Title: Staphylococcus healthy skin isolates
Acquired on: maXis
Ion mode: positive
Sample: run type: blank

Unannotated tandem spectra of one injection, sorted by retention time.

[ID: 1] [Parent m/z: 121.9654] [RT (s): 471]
mz	INTENSITY
103.9569	7
107.9782	4
121.9672	100
//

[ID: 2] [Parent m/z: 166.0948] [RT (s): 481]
mz	INTENSITY
124.0855	70
166.0964	100
//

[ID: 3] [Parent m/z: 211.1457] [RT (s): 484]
mz	INTENSITY
123.0324	85
170.1906	71
183.1553	100
//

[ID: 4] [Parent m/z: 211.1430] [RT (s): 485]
mz	INTENSITY
210.1288	22
210.9778	11
211.1453	100
//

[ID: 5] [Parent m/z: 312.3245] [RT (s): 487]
mz	INTENSITY
80.9507	11
85.1062	15
123.1120	8
166.0984	11
248.8760	6
256.7990	3
265.8145	6
270.2748	27
277.2180	8
312.3214	100
//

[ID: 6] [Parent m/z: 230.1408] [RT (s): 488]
mz	INTENSITY
171.1041	100
//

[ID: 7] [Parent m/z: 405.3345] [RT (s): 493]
mz	INTENSITY
173.0780	7
269.1706	7
362.3055	5
387.4077	3
402.9364	5
405.3340	100
//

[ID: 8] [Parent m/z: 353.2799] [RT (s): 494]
mz	INTENSITY
222.0553	8
263.2068	4
267.0756	4
284.8180	4
329.3060	4
329.3243	4
331.2985	15
332.3070	5
335.0888	4
349.2703	4
353.2771	100
//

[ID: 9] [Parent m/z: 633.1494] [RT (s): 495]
mz	INTENSITY
151.0399	9
198.0237	8
203.0712	13
207.0365	9
223.0639	35
224.0691	11
225.0340	9
248.1540	8
263.1010	10
268.9657	12
277.1483	6
282.9932	5
285.0107	13
285.1409	8
298.0628	9
299.0513	9
299.0775	10
300.8468	6
301.0606	6
355.1930	10
356.0851	8
357.0635	8
359.0454	8
371.1010	27
371.3060	4
372.0958	5
373.1001	32
374.0750	9
374.1197	4
381.2996	18
428.9226	7
447.0987	10
502.7143	6
631.3348	11
631.4184	6
633.1583	100
//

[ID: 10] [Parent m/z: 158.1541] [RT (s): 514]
mz	INTENSITY
122.0988	28
158.1528	100
//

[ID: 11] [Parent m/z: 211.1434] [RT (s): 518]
mz	INTENSITY
170.0628	20
211.1458	100
//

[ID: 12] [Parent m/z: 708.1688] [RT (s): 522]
mz	INTENSITY
175.1030	10
223.0628	9
225.0446	5
266.9948	5
268.0042	6
268.9629	9
269.0020	7
269.9937	6
281.7768	6
283.0452	8
285.0123	6
299.0686	10
300.0614	10
301.0741	7
329.2393	5
357.0668	11
358.0620	6
359.0768	5
361.0273	12
371.0944	8
373.0427	6
373.0826	9
376.1051	8
392.9686	5
406.7686	5
429.0901	7
430.0941	8
431.0804	6
446.1156	12
447.1138	11
449.1204	5
450.1121	6
464.1290	7
504.1074	5
537.5077	7
708.1689	100
//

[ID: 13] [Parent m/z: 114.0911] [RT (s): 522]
mz	INTENSITY
114.0613	26
114.0907	100
//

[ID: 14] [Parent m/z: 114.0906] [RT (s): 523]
mz	INTENSITY
113.0721	14
114.0916	100
//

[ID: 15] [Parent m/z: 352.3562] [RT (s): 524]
mz	INTENSITY
193.0935	90
275.9992	62
284.2995	100
293.1904	73
306.1381	65
310.2664	42
331.3026	22
//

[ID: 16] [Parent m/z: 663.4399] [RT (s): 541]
mz	INTENSITY
251.0319	7
326.8785	6
327.0811	37
328.6973	5
330.1198	7
363.1482	6
363.1686	5
383.1394	39
384.1414	11
402.9263	6
420.3675	6
429.1652	5
437.1299	5
439.1231	4
439.2029	64
440.1964	29
443.2144	7
495.1993	6
495.2715	100
496.2636	25
497.2763	8
509.4577	5
529.3519	6
551.2360	7
551.3221	50
552.3329	14
553.2792	8
553.3386	13
607.3019	7
607.3867	48
608.3497	18
608.3932	16
609.3824	9
610.3920	8
649.5606	6
660.4710	9
//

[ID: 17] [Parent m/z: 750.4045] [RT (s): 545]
mz	INTENSITY
88.1094	3
161.0869	3
190.8946	2
299.0123	2
300.0279	3
317.0405	4
331.1194	2
335.0748	3
387.2179	3
410.1782	2
431.1113	4
472.1583	3
487.1771	6
505.2001	2
507.1990	4
522.2254	2
631.4255	3
637.2913	3
638.2791	3
653.3132	5
663.4593	3
693.2496	3
693.3510	18
694.1790	2
694.3518	5
695.3276	6
695.3529	7
709.2600	5
709.3763	100
710.2485	5
710.3882	55
711.3765	64
712.2959	3
712.3782	21
713.3752	6
747.4690	3
//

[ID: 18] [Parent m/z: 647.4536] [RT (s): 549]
mz	INTENSITY
159.0056	11
162.0972	6
167.0819	5
235.0048	7
235.0488	13
291.1250	14
301.1855	4
347.1667	19
349.1045	10
385.1374	3
385.2251	6
404.2346	9
424.3798	4
441.2461	3
441.2994	12
452.3767	3
475.1729	4
480.8831	6
481.2126	8
546.3708	7
561.2028	3
594.2131	2
609.5372	8
645.5206	8
647.4565	100
//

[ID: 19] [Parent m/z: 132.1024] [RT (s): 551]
mz	INTENSITY
86.0959	57
87.0952	18
98.0396	8
121.9624	100
132.0999	62
//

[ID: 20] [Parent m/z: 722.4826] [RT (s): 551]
mz	INTENSITY
146.0213	7
307.1002	9
327.0795	41
377.2474	14
383.1394	25
384.1443	21
439.1489	12
439.2014	54
440.1942	21
471.2742	11
473.2691	6
494.4868	8
495.1998	6
495.2664	57
496.2714	20
551.2814	11
551.3257	88
551.5122	20
552.3080	8
552.3672	10
553.3489	9
557.3416	7
607.3859	64
608.3965	26
609.3739	6
649.5103	7
661.1810	8
663.1920	8
663.3639	15
663.4487	100
664.4200	22
664.4655	67
665.4545	12
685.3586	7
685.4240	19
685.4657	17
//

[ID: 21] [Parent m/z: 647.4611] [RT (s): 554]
mz	INTENSITY
115.0777	5
173.0712	9
180.9172	6
189.1592	7
214.9545	5
235.0314	6
235.0609	4
236.0292	10
259.9262	5
263.2303	6
291.1209	9
292.0941	5
333.0836	9
335.2112	5
346.7001	5
347.1770	12
404.2492	8
414.2469	5
423.1835	6
441.2859	8
458.0724	3
479.2476	5
480.2499	4
484.3754	6
531.0562	8
537.5318	7
559.5132	4
567.3123	3
575.4932	6
587.4631	6
591.3776	5
602.3754	5
603.4213	4
644.4069	5
644.5690	4
647.4538	100
//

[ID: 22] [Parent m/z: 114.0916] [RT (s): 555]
mz	INTENSITY
114.0017	15
114.0591	16
114.0910	100
114.1233	3
//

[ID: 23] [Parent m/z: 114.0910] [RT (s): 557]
mz	INTENSITY
114.0327	10
114.0560	12
114.0913	100
114.3711	5
114.5893	3
//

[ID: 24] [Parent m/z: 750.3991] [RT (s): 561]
mz	INTENSITY
132.1000	5
157.1233	10
236.1177	6
249.1572	6
254.9580	5
274.9634	5
276.9808	6
290.9921	5
325.0779	5
332.1492	5
333.0742	7
370.1895	6
419.1838	5
433.1210	5
479.7609	5
507.1790	5
521.2205	7
551.3423	7
565.5289	8
653.3194	7
655.3197	8
693.3308	6
693.3627	7
693.5610	5
695.3252	8
709.1761	8
709.3830	100
710.1598	5
710.3835	38
711.2336	7
711.2977	7
711.3734	42
711.9501	11
712.3896	16
747.5320	10
748.6071	5
//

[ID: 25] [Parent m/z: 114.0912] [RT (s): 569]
mz	INTENSITY
114.0560	11
114.0934	100
//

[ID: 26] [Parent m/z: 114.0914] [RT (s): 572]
mz	INTENSITY
97.0671	19
114.0909	100
//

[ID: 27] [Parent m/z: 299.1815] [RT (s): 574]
mz	INTENSITY
157.0751	11
163.0779	8
170.1392	10
200.1781	13
239.1333	9
255.0755	3
299.1797	100
//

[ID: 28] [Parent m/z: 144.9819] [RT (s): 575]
mz	INTENSITY
103.9562	10
121.9660	100
122.9633	2
131.9634	12
144.9808	84
//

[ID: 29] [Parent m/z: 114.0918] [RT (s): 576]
mz	INTENSITY
114.0567	23
114.0722	21
114.0930	100
//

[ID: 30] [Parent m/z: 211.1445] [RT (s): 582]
mz	INTENSITY
163.6342	6
211.1467	100
//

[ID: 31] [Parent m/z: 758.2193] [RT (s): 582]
mz	INTENSITY
133.1076	18
149.0561	24
151.0417	31
160.8111	20
167.0472	19
175.1289	24
190.9051	25
205.0615	22
207.0224	27
221.0862	20
225.0251	35
225.0421	59
226.0492	18
239.0759	34
264.9974	24
285.0145	23
299.0623	100
300.0699	39
301.0576	26
326.9669	30
341.3035	19
344.9837	20
355.0720	34
355.0960	54
358.0687	22
358.9968	18
359.0300	93
359.0745	23
365.9818	19
415.0430	38
416.0461	31
418.9727	20
460.9566	23
503.1053	33
505.1104	21
583.5172	21
//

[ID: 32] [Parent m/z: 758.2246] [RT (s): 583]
mz	INTENSITY
147.0695	11
194.9709	7
221.0852	13
224.0515	10
225.0408	19
226.0115	7
239.0960	20
240.0858	7
281.0422	13
285.0058	8
295.1112	9
299.0139	8
299.0594	66
300.0588	24
301.0451	9
324.9431	7
344.9723	12
345.9726	8
355.0752	17
359.0291	39
360.0255	15
373.0780	8
415.0273	12
416.0255	7
429.0869	15
430.0919	7
431.0735	8
503.1149	14
504.0612	8
504.1054	14
505.0777	11
505.1035	8
567.5359	8
615.5696	7
739.6295	7
758.2257	100
//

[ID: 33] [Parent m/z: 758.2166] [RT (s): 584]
mz	INTENSITY
99.0781	16
195.0001	16
212.0319	13
221.0866	12
225.0390	29
239.0316	10
239.0975	24
240.0990	12
265.0099	9
267.0080	11
281.0528	33
285.0122	15
298.1126	10
298.9869	9
299.0604	80
300.0562	31
301.0609	20
303.0755	9
326.9286	9
326.9942	9
344.9732	26
355.0687	23
356.0829	15
359.0291	43
360.0241	15
360.9854	11
415.0441	22
417.0242	14
429.0909	24
430.0997	18
498.3579	10
503.0981	35
504.1179	30
505.1014	15
566.5167	12
758.2127	100
//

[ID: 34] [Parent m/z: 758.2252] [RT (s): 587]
mz	INTENSITY
115.0504	12
117.0834	12
149.0433	11
163.0007	14
167.0392	12
182.0857	14
195.0032	20
207.0354	11
239.0906	22
265.0129	21
267.0080	27
281.0414	21
295.0982	13
299.0634	87
300.0220	15
301.0297	13
326.9640	17
344.9799	28
354.9739	12
355.0689	25
356.0536	15
357.0666	20
359.0314	77
360.0254	26
371.0926	13
415.0334	42
416.0525	12
417.0588	17
426.0192	13
429.0888	44
431.0580	13
503.1161	33
505.1185	24
521.1173	12
567.5270	16
758.2226	100
//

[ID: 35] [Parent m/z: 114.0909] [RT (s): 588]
mz	INTENSITY
96.0747	11
114.0899	100
//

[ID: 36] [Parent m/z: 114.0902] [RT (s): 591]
mz	INTENSITY
114.0720	45
114.0906	100
114.2379	11
//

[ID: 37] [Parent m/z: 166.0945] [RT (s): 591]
mz	INTENSITY
120.0844	13
124.0838	12
166.0983	100
//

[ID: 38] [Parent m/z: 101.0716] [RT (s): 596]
mz	INTENSITY
101.0503	10
101.0710	100
//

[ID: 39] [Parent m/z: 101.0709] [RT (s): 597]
mz	INTENSITY
100.1104	12
101.0275	13
101.0495	15
101.0713	100
//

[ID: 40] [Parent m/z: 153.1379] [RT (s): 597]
mz	INTENSITY
90.9539	5
107.9499	22
107.9641	15
109.9562	10
115.9631	14
124.9638	15
125.9639	11
142.9776	9
143.9573	14
143.9784	19
148.0043	8
153.1386	100
//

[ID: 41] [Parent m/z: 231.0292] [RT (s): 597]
mz	INTENSITY
130.9512	68
137.9689	88
148.0923	82
149.0643	28
151.0878	93
165.9626	47
167.9463	62
190.9737	53
207.9613	99
208.9372	100
219.8696	79
227.9252	59
//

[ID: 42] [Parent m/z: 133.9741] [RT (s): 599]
mz	INTENSITY
84.9599	21
92.9021	8
100.9322	6
100.9530	12
107.9401	10
114.9642	14
115.9461	9
116.9698	14
119.9647	4
120.9552	6
122.9650	10
123.9635	100
125.9527	4
128.9683	7
131.9738	9
//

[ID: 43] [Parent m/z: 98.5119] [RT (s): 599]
mz	INTENSITY
77.9997	100
88.0031	43
89.9574	21
90.9489	44
96.0084	46
97.0068	64
//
